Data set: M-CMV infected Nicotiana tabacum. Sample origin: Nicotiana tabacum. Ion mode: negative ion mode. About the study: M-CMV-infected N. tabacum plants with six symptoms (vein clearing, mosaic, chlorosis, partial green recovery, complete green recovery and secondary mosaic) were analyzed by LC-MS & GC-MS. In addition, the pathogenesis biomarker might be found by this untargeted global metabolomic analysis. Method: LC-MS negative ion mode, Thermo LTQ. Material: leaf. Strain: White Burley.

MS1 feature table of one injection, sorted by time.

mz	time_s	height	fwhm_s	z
149.1	41	1.3e4	6	-
404.0	41	1.3e4	2	1
305.2	41	1.2e4	2	-
410.1	41	1.2e4	2	-
221.2	41	9.9e3	3	-
168.2	41	9.8e3	3	-
129.1	41	8.4e3	10	-
371.1	41	7.7e3	3	-
349.0	41	7.4e3	2	-
378.0	41	7.0e3	2	-
183.1	41	6.3e3	5	-
104.1	41	5.9e3	5	-
433.0	41	5.4e3	4	-
179.1	41	2.2e5	2	1
185.1	41	9.6e4	3	-
232.1	41	3.1e4	3	1
133.0	41	2.6e4	7	1
215.1	41	2.2e4	2	1
225.0	41	1.7e4	2	-
341.1	41	1.0e4	3	-
217.1	41	9.3e3	3	-
359.0	41	6.2e3	3	-
270.0	41	5.2e3	3	-
89.1	42	2.0e4	16	-
143.1	42	6.9e3	4	-
151.2	42	6.5e3	3	-
148.2	42	5.7e3	3	-
242.0	42	5.9e4	3	1
87.0	42	1.9e4	3	-
207.9	42	1.1e4	2	-
278.9	42	9.9e3	7	1
164.0	43	4.0e4	4	-
364.0	43	1.8e4	2	-
166.1	43	9.3e3	9	-
368.1	43	7.1e3	3	-
128.1	43	6.8e3	2	-
175.1	43	6.4e3	3	-
337.1	43	5.3e3	3	-
121.1	43	8.1e3	19	-
103.1	43	6.8e3	6	-
154.1	43	6.7e3	3	-
88.2	43	6.2e3	8	-
153.1	43	5.2e3	4	-
160.9	44	8.6e4	7	-
120.1	44	4.2e4	4	-
91.0	44	3.9e4	4	-
260.8	44	2.0e4	7	-
137.0	44	6.0e3	6	-
298.9	44	5.5e3	5	-
355.1	44	6.4e3	3	-
201.0	44	5.9e3	7	-
119.0	45	1.1e4	23	-
260.2	45	8.9e3	3	-
259.0	45	7.6e3	2	-
222.2	45	5.9e3	3	-
283.1	45	5.7e3	8	-
415.2	45	4.3e4	2	1
416.2	45	9.7e3	3	1
437.1	45	5.6e3	3	-
160.2	46	1.9e4	4	-
453.2	46	1.4e4	2	1
253.1	46	2.8e4	2	1
158.1	47	1.1e4	2	-
284.1	47	5.6e3	3	-
222.7	48	2.2e4	22	-
188.1	48	1.4e4	2	-
341.2	49	5.0e5	2	1
683.1	49	8.2e4	2	1
404.2	49	3.4e4	3	1
721.2	49	2.8e4	2	1
422.9	49	2.8e4	2	1
363.1	49	2.1e4	3	1
387.1	49	2.0e4	2	1
705.3	49	1.5e4	2	1
440.8	49	1.4e4	3	1
379.2	49	9.5e3	2	1
743.2	49	7.7e3	2	1
377.2	49	6.2e3	3	1
173.1	49	5.4e3	4	-
759.1	50	5.6e3	2	1
116.1	52	1.2e4	3	-
174.1	53	7.4e3	2	-
260.0	53	7.2e3	2	-
329.0	56	5.3e3	3	1
151.0	64	2.9e5	2	1
209.0	64	1.2e4	3	1
343.1	64	8.1e3	2	1
312.6	64	7.2e3	2	1
268.6	64	7.1e3	4	-
268.8	65	6.7e3	3	1
330.1	69	6.8e3	2	1
246.9	70	2.9e4	1	1
123.1	70	1.0e4	2	-
203.1	70	6.8e3	1	1
218.1	70	1.6e5	1	1
309.2	71	1.3e4	2	1
180.1	71	8.3e3	5	-
168.0	73	2.9e4	2	1
187.1	73	6.3e3	4	-
150.0	74	6.0e3	5	-
